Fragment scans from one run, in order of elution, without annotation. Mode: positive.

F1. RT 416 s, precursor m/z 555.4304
89.0607 3
133.0867 3
255.2329 100
256.2365 18
537.4005 23
538.4023 7
555.4297 10

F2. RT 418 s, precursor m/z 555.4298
133.0871 3
255.2330 100
256.2370 17
537.4005 17
538.4020 6
555.4308 8

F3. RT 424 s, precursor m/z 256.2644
85.1035 2
88.0760 1
95.0864 2
116.1090 3
133.0885 1
172.1110 1
188.0086 2
226.9758 1
227.0670 1
227.1771 2
237.2128 1
240.1477 1
256.2650 100

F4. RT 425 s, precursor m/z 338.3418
76.0420 41
85.1011 90
109.1043 64
121.0987 39
142.1251 59
161.1361 44
165.1632 46
169.1219 37
177.1673 59
195.1673 49
247.1699 41
252.9133 41
277.0641 69
296.3011 54
304.3119 41
318.2002 47
323.2535 53
338.3379 100

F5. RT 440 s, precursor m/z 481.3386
80.0557 2
87.0461 6
89.0609 24
133.0876 18
177.1114 13
199.1032 2
199.1226 2
221.1405 6
283.2160 5
283.2641 100
284.2697 17
285.2752 4
479.3324 18

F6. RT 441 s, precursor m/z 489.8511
89.0621 6
95.0843 3
103.0411 4
133.0879 13
139.1469 3
166.0916 5
171.1385 14
177.1137 7
219.2154 2
239.2422 8
283.2643 100
284.2684 18
285.2660 4
294.1952 2
352.2533 4
421.3448 2
487.3355 5
488.2969 10

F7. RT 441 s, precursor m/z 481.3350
80.0560 3
87.0448 6
89.0608 17
131.0692 2
133.0881 21
135.0895 2
155.0994 4
166.0911 2
177.1130 11
221.1385 4
239.1503 2
239.2381 7
283.2641 100
284.2676 24
285.2691 7
327.2926 3
479.3423 7

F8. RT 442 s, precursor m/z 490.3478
85.1035 4
89.0578 6
133.0887 11
144.0763 6
165.1651 3
166.0924 6
177.1126 3
188.1062 11
239.2389 6
252.8950 3
265.1747 5
283.2639 100
284.2666 27
285.2137 5
371.2297 4
481.2714 3
488.2962 12
488.7975 9

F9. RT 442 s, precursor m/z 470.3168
85.1032 3
89.0596 8
109.1028 3
133.0883 7
146.0634 2
159.0988 3
177.1137 2
188.0753 5
188.1048 3
188.1296 3
205.0976 3
239.2348 8
283.1785 6
283.2635 100
284.2661 27
285.2801 3
303.2284 3
470.3154 9

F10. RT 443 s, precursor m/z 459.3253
85.1028 4
87.0456 5
89.0606 20
95.0882 3
133.0874 18
155.1025 3
175.1004 3
177.1121 13
199.1255 2
221.1418 4
265.1621 4
283.2629 100
284.2669 21
456.7841 3
457.3456 15

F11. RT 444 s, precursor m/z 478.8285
83.0852 3
89.0596 8
95.0853 4
133.0865 5
137.1337 3
177.1111 8
216.7536 3
239.2372 4
255.2356 12
256.2351 5
267.1709 3
283.2631 100
284.2646 15
285.2669 3
307.7157 3
333.1885 3
468.3372 3
478.8324 3

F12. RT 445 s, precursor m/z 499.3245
83.0921 2
89.0578 3
163.1471 2
177.1146 3
188.1063 2
204.0656 2
254.1507 3
283.2634 43
284.2692 5
329.2241 2
352.2431 2
362.2270 2
402.1893 2
490.8518 2
492.3307 3
496.3087 4
497.3465 6
499.3245 100

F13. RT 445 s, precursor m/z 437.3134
80.0580 5
89.0613 26
98.9849 32
131.0728 6
133.0836 11
177.1131 9
178.1158 10
227.2036 10
239.2305 6
272.1236 7
283.2658 100
284.2696 15
285.2732 7
377.2550 5
377.2843 9
397.2680 5
426.2657 5
434.7722 5

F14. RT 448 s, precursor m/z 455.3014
83.0863 7
123.1169 7
170.0719 6
171.1387 6
172.1380 6
187.1488 8
197.0104 6
211.1293 5
229.1877 5
237.1613 6
283.2219 4
283.2691 13
290.2168 8
340.2849 5
395.7227 7
396.2361 7
398.2621 4
455.2982 100

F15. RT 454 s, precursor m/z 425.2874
121.0294 2
133.0926 4
173.1065 4
187.1400 3
233.1517 2
247.1745 2
283.2731 3
287.2063 3
340.2636 2
372.2459 2
391.3597 4
406.3518 2
425.2904 100

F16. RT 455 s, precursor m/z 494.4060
283.2645 100
284.2673 23
285.2715 2
477.3819 12
478.3797 2
494.4081 4

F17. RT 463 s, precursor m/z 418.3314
79.0548 8
81.0734 5
109.1044 6
113.0535 8
173.1332 7
193.1969 10
255.1834 5
271.2035 10
297.2473 8
297.2811 15
309.2813 10
315.0148 8
329.2138 9
334.2178 8
418.3260 100

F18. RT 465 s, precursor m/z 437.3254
85.1010 1
98.9846 20
100.9895 1
113.0624 1
116.9951 1
132.8580 1
155.0988 1
227.1650 1
243.1570 1
263.2339 1
267.1719 1
284.2662 1
316.2301 1
325.0391 1
351.3267 1
380.1855 1
435.3016 1
437.3247 100

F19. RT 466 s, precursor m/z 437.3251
89.0621 2
98.9845 32
116.9943 5
124.0808 2
173.0224 1
173.1298 1
216.9904 1
228.1859 2
235.2425 1
253.2178 2
285.1630 2
318.1957 1
340.2706 2
351.3263 3
379.2045 1
423.7480 2
435.3211 2
437.3245 100

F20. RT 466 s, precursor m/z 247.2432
93.0692 8
123.0981 10
124.0880 100
125.0639 9
125.0915 13
127.1114 6
135.1194 11
148.0909 10
151.1510 7
191.1811 9
206.1452 12
212.1514 11
247.2431 50

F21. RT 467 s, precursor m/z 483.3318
98.9897 3
103.0791 2
213.1705 3
387.0206 2
423.3308 2
468.9740 3
481.3500 100
483.3306 59

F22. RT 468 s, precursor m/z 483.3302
95.0883 3
125.0630 4
134.0888 3
139.1330 4
145.0975 3
166.0850 3
184.8439 3
215.0195 3
225.1883 4
227.1448 3
313.2806 3
412.2278 3
441.7156 3
463.3926 3
480.8236 3
481.2587 8
481.3493 100
483.3326 57

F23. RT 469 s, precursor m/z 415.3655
76.0412 16
95.0835 10
110.0611 11
111.1192 9
121.1059 9
123.0804 11
151.0750 100
152.0818 13
165.0736 9
191.1067 30
193.0849 11
205.1250 15
233.1480 10
261.8856 10
297.2803 19
309.2809 33
310.2867 12
413.3095 14

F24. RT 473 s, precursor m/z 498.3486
87.0446 3
89.0615 16
90.0646 3
97.1021 5
102.0687 5
124.0815 8
133.0877 22
177.1136 10
199.1316 5
221.1422 3
265.1742 5
311.2947 100
312.2975 22
399.2440 4
495.3336 4
495.8289 4
496.3912 5
498.3462 15

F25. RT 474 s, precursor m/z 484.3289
89.0634 11
90.0633 10
133.0857 13
166.0815 9
210.1142 8
235.1690 6
267.2737 6
268.2839 11
276.1573 7
298.1685 7
311.2945 100
312.2953 10
351.2123 6
371.2352 9
381.3710 7
481.3542 22
482.3585 11
484.3273 8

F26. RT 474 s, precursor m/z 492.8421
85.1035 3
87.0437 2
89.0606 13
102.0645 3
124.0791 3
131.0718 5
133.0874 17
137.1342 3
146.0974 3
155.0990 5
177.1133 12
221.1427 6
227.2061 3
265.1645 3
283.2588 3
297.2784 7
311.2943 100
312.2971 16

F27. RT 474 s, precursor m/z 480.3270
89.0619 12
103.0377 6
159.0853 9
171.1396 5
177.1167 15
179.1176 8
183.1743 6
297.1896 8
308.2669 6
311.2946 100
323.0520 7
361.7386 7
376.1213 9
442.2082 6
463.4142 6
473.3480 7
477.3249 6
478.3227 10

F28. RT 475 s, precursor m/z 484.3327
81.0694 3
89.0609 3
91.0760 3
95.0892 3
109.1028 3
133.0862 5
148.1243 3
188.1033 6
210.1234 10
249.2545 3
254.1483 5
267.2697 8
311.2953 100
312.2981 26
313.3107 6
359.1909 2
421.2531 3
481.3496 3

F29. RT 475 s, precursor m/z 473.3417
85.0986 2
87.0443 3
89.0605 21
95.0886 3
97.1016 2
102.0705 3
133.0881 14
171.1358 4
177.1104 9
177.9662 3
199.1784 2
227.1991 9
267.2626 2
283.1784 2
311.2956 100
312.3005 25
324.3307 2
471.3281 6

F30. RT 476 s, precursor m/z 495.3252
89.0604 12
133.0868 17
134.0900 2
142.0912 2
175.0991 2
177.1145 7
221.1414 4
267.2693 3
309.1955 2
311.2960 74
312.2976 16
495.3240 100

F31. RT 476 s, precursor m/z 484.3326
81.0745 3
85.1027 4
89.0592 3
109.0996 4
133.0870 8
166.0919 5
177.1153 3
188.1036 3
222.1359 3
267.2675 5
268.2689 3
311.2962 100
312.2991 26
321.7412 2
343.2501 3
377.2190 3
481.2719 3
481.3543 5

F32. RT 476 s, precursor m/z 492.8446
87.0459 3
89.0603 16
98.9848 3
99.1187 3
109.1032 4
124.0831 4
133.0870 17
134.0903 4
171.1366 4
177.1151 13
199.1275 3
227.2019 3
267.2677 6
297.2775 5
311.2953 100
312.2971 20
484.3295 3
492.8400 4

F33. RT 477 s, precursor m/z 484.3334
81.0707 4
83.0861 2
85.1007 3
89.0595 13
95.0871 3
111.1193 3
123.1172 3
133.0869 8
166.0932 3
267.2707 7
268.2783 3
311.2466 4
311.2964 100
312.2987 17
481.2842 2
481.3472 3

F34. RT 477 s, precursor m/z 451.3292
81.0687 4
89.0609 35
111.1182 6
124.0848 3
131.0739 5
133.0881 25
171.1376 4
177.1115 14
183.1820 4
221.1376 8
227.1967 7
267.2706 5
269.1828 3
311.2295 4
311.2952 100
312.3001 19
314.3270 4
449.1957 3

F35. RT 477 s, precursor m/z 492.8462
85.1032 5
89.0612 10
117.0899 4
133.0857 22
143.1110 3
177.1150 9
199.1724 4
221.1418 7
232.1326 4
267.2674 3
297.2896 5
311.1365 3
311.2953 100
312.2334 3
312.2965 19
313.2947 3
466.9797 3
484.3349 3

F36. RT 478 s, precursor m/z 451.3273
85.0678 4
87.0447 4
89.0616 12
95.0868 4
111.1134 4
133.0868 22
155.1041 6
177.1131 15
221.1375 5
227.2019 4
267.1691 3
267.2719 6
297.2449 3
309.1938 3
311.2971 100
312.2999 28
313.3125 3
448.8012 4

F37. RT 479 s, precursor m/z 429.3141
89.0614 47
133.0896 24
143.1101 8
149.1034 7
151.1602 10
161.0567 7
171.1381 8
177.1138 23
207.2194 7
221.1442 9
228.2158 10
263.2380 8
267.2708 8
311.2977 100
312.2934 27
325.3459 8
390.8450 7
427.3519 13

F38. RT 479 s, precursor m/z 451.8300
85.1023 5
89.0615 16
91.0764 6
95.0868 10
98.9857 9
102.0660 8
133.0852 54
155.0989 10
177.1097 21
188.1019 6
311.1295 10
311.2473 13
311.2973 100
312.2971 40
313.2838 7
395.0940 6
449.1962 7
449.4425 5

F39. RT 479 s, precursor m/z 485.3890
89.0629 10
97.1017 7
99.1208 5
200.1787 6
267.2710 12
311.2957 88
312.3001 22
313.3006 12
391.2416 6
428.6880 6
431.2719 10
431.7704 7
445.3272 5
477.8758 7
479.6806 5
481.2628 16
483.3234 29
485.3856 100

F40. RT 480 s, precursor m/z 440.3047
98.9861 7
99.1156 13
100.9873 8
105.0678 9
117.0939 9
124.0825 10
133.0826 10
135.1060 9
177.1127 22
195.1271 9
210.1177 11
232.9793 9
245.1478 7
268.2756 8
285.9490 11
311.2962 100
395.2782 11
438.5128 16

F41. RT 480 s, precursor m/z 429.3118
89.0594 27
97.0990 7
111.1193 6
120.0817 12
128.0633 6
133.0881 10
137.1312 5
171.1401 6
174.0742 6
177.1040 8
267.2744 6
307.1754 6
310.1032 5
311.2968 100
312.3011 16
348.3629 8
366.2741 6
427.3268 7

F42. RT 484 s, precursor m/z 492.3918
87.0362 4
100.1216 4
103.0438 6
108.0458 4
150.8081 4
242.1707 5
243.0206 6
259.2034 4
283.2498 5
283.2736 14
284.2710 3
311.2943 100
312.2973 39
312.3332 6
395.3591 4
475.3736 10
490.3322 5
492.3975 5

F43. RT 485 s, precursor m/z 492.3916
81.0717 5
84.0784 3
99.0752 3
103.0377 4
155.0881 5
163.0929 4
173.0950 4
229.0440 4
247.0819 3
283.2629 12
287.0630 4
311.2968 100
312.2999 27
374.1871 4
400.2904 3
457.3579 5
475.3759 3
489.2932 4

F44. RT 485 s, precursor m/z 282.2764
81.0704 51
83.0865 51
86.0918 42
87.0445 59
95.0874 75
97.0642 56
97.1072 42
121.1033 44
124.1000 41
179.1390 27
234.2368 42
259.8851 27
264.2783 36
267.8813 34
282.2804 100

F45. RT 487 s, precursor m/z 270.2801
95.0855 5
252.2760 5
270.2823 100

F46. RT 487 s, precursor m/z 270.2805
84.0811 8
85.0998 4
196.1752 3
252.2732 3
253.2017 3
270.2820 100

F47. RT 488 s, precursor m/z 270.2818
97.1054 4
123.1179 4
184.0148 7
217.1987 3
228.2419 4
237.2253 3
238.2533 4
251.0204 2
270.2822 100

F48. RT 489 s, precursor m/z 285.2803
83.0898 11
84.0920 8
85.1010 9
89.0551 8
93.0733 9
95.0856 13
101.0608 9
105.0463 8
109.0996 7
118.0921 12
135.1195 11
137.1398 10
163.1526 9
164.1490 8
215.2034 13
240.2679 8
267.2719 7
285.2804 100

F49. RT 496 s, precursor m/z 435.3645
87.0464 3
98.9846 100
100.9915 3
116.9831 2
116.9973 8
180.9829 3
197.9810 3
198.9922 4
213.0023 4
233.9978 3
267.1708 6
306.3311 3
311.2950 39
312.3074 4
313.3018 3
345.1765 3
417.3660 7
433.2980 3

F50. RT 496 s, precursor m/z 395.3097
94.0668 8
109.0992 7
126.1309 8
135.1267 7
157.1023 6
175.1556 8
204.1190 11
239.2332 6
244.8897 7
258.2524 9
267.1069 6
321.1461 6
349.3088 5
379.3134 8
393.2278 8
393.3213 6
393.3808 7
395.3092 100

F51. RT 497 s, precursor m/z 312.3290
89.0635 9
93.0701 9
95.0849 7
97.0984 8
111.1203 8
135.1083 9
143.0839 8
143.1067 8
163.1561 10
181.1575 8
217.1973 9
270.2772 6
310.2883 8
310.7415 8
312.3262 100

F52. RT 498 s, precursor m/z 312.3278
95.0862 9
105.0427 5
134.1087 8
139.1493 5
166.1416 7
175.0352 5
234.2373 7
262.1467 6
265.1780 6
271.2708 5
293.1987 4
295.2864 5
310.3076 6
312.3282 100

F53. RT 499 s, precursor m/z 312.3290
88.0743 13
97.1023 7
109.1013 10
173.1306 10
187.1544 8
267.1593 12
270.2753 10
285.0473 6
296.2930 9
308.8994 11
310.3067 7
312.3294 100

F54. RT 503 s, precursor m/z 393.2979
81.0688 3
109.1038 17
133.1064 5
149.0256 13
152.0450 5
167.0390 10
199.1649 4
228.0909 5
276.2768 5
279.1632 4
281.1683 5
344.3385 3
351.1789 4
363.0195 4
391.1482 5
391.2705 6
391.3069 4
393.2931 100

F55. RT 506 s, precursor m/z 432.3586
81.0711 4
90.9691 5
98.9848 100
109.1024 13
116.9912 15
158.0785 5
161.0698 6
166.0954 4
177.0942 4
179.0105 4
191.1058 22
213.0117 4
248.2382 4
263.1614 4
267.1718 9
312.2955 5
361.2872 4
432.3621 16

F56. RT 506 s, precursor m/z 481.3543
81.0722 44
98.9809 66
133.1019 61
140.0683 46
153.0987 49
201.1355 83
219.1530 85
223.1719 49
303.2363 61
311.2928 44
400.9430 61
444.3948 100
449.2531 93
461.3965 68
465.3890 44
478.3229 59
479.3406 59

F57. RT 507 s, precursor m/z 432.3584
98.9842 100
109.1029 17
110.1074 7
116.9972 11
121.1078 6
135.0817 7
179.0016 7
188.0829 8
191.1100 16
192.1152 6
194.9995 10
196.9819 5
228.9983 7
239.1612 5
267.1785 13
397.3388 5
430.2903 6
432.3551 20

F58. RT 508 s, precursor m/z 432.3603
95.0833 5
98.9848 100
110.1116 5
127.1117 5
165.0894 7
180.0900 4
191.1078 13
213.0114 4
214.9921 5
229.0041 4
267.1805 4
325.2955 4
397.4743 4
415.3544 6
430.1400 5
430.3110 6
430.3578 4
432.3608 21

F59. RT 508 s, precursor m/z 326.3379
83.0857 4
87.0465 3
90.9798 5
177.1131 3
198.0656 5
231.2095 3
267.8965 3
282.2874 6
282.3191 3
284.2966 100
285.2319 4
285.3011 49
286.3043 12
294.9636 6
324.2163 5
324.3235 11

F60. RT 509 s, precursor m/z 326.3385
90.9777 5
98.9807 7
144.1339 5
185.1187 6
188.1458 7
203.1954 5
215.1831 7
283.3162 5
283.3464 4
284.2112 6
284.2942 100
285.3002 26
307.3058 5
324.3193 5
326.3418 48

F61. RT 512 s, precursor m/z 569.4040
81.0312 5
115.1137 7
117.0938 5
131.0841 2
157.1026 2
173.1108 2
173.1517 4
175.1316 2
203.1337 2
214.1524 3
215.1516 3
231.1967 2
289.2388 2
311.2992 5
351.2644 2
429.2870 2
566.4161 3
569.4026 100

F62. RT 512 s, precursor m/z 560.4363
75.0445 2
87.0440 4
94.0731 3
108.0858 2
115.0773 4
115.1111 8
117.0908 12
173.1523 6
175.1362 6
306.2830 3
310.3144 3
311.2918 4
339.3386 2
557.0513 3
557.3636 6
557.4404 100
558.3245 3
558.4435 48

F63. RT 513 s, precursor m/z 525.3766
89.0635 7
100.0810 5
217.1259 5
253.2550 5
311.2962 9
323.1001 8
327.2076 9
340.2838 4
345.3481 6
441.8049 6
473.8430 5
485.2953 5
504.1483 4
506.5270 5
523.1804 5
523.2732 7
523.3864 6
525.3746 100

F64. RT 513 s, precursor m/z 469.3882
95.0868 2
121.0954 2
133.0858 2
169.0819 1
183.1788 1
202.1855 1
228.1815 1
250.2485 1
273.2407 2
370.2130 1
381.0397 1
422.2694 1
465.3777 1
466.2914 3
466.3733 1
467.2626 4
467.3339 29
469.3880 100

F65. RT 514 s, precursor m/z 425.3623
86.0961 4
87.0453 8
93.0726 4
95.0844 4
117.0957 6
121.0925 5
148.0730 5
175.1316 4
187.1459 5
191.1832 4
195.1239 5
210.1198 6
240.1522 4
309.2621 3
363.1815 4
371.1709 3
409.2971 5
425.3634 100

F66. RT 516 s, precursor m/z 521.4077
81.0343 11
95.0876 15
183.1823 8
189.0350 9
191.1413 9
229.0002 8
237.1481 12
281.2761 9
301.0530 8
311.2950 24
312.2997 10
342.2202 9
388.8089 10
413.2856 10
455.3157 10
501.4831 9
519.4118 8
521.4023 100

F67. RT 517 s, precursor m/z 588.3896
89.0593 17
95.0938 9
162.9066 8
183.1760 23
186.1325 9
219.2100 15
227.2025 100
228.2076 23
233.1751 8
244.1696 9
265.1607 11
290.1617 9
310.3034 8
311.3034 12
585.4342 30
586.0596 12
586.4042 27
588.3823 92

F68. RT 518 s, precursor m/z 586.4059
89.0599 7
109.1023 10
123.1228 6
133.0874 8
172.1420 9
199.1719 10
204.1236 6
210.8101 6
227.2002 100
228.2045 21
229.2110 10
380.2495 6
438.2783 6
518.7316 5
523.4664 5
583.3776 5
583.4429 11
583.9464 5

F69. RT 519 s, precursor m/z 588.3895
87.0434 7
144.0766 5
175.1304 5
176.1378 6
199.1704 7
227.2033 77
228.2030 11
255.2315 9
282.2738 5
339.3235 5
341.2861 8
345.3685 5
352.2445 7
558.0095 5
568.4953 5
585.9069 13
586.4125 17
588.3848 100

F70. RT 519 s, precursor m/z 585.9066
109.0975 5
125.1306 5
172.1539 5
199.1682 10
227.2028 100
228.2057 26
255.2339 6
275.2817 5
298.3150 5
299.2675 6
344.3458 5
403.4058 7
409.2709 5
427.2758 6
569.4554 8
583.3739 7
583.4215 9
585.9117 22

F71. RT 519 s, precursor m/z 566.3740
89.0616 21
134.0902 10
175.1425 9
177.1137 15
199.1331 10
199.1665 8
227.2012 100
228.2059 11
256.2439 9
282.2741 13
310.3085 15
310.3415 8
311.3192 9
327.3369 11
563.3799 11
563.8876 12
564.3896 9
566.3699 75

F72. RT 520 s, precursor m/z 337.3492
83.0893 13
85.1026 18
88.0771 6
95.0858 11
111.0852 7
111.1198 5
163.1104 5
163.1529 7
179.1848 5
193.1916 6
207.2204 7
260.2094 7
276.2802 7
298.0522 6
319.3311 6
321.3112 13
335.2839 6
337.3466 100

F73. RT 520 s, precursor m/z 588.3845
87.0420 4
115.0751 4
117.0897 6
133.0788 4
175.0983 4
175.1357 5
204.1619 5
227.1989 35
229.2069 5
279.1873 5
283.2678 4
291.1858 4
327.1455 4
345.3509 5
585.9092 11
586.0589 5
586.4142 12
588.3864 100

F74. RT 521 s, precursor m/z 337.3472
86.1049 7
95.0862 20
97.1015 8
99.0822 19
111.1182 7
121.1040 20
135.1073 13
139.0929 10
141.1587 9
156.1413 7
165.1685 9
178.1620 10
205.1883 8
249.2623 13
267.2472 7
321.3152 12
335.2832 9
337.3424 100

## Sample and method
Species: Homo sapiens
MS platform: maXis
Study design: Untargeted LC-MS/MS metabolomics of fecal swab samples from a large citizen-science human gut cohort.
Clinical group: healthy
Material: feces
Extract: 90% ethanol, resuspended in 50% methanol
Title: AmericanGut3K dataset
Tags: Fecal
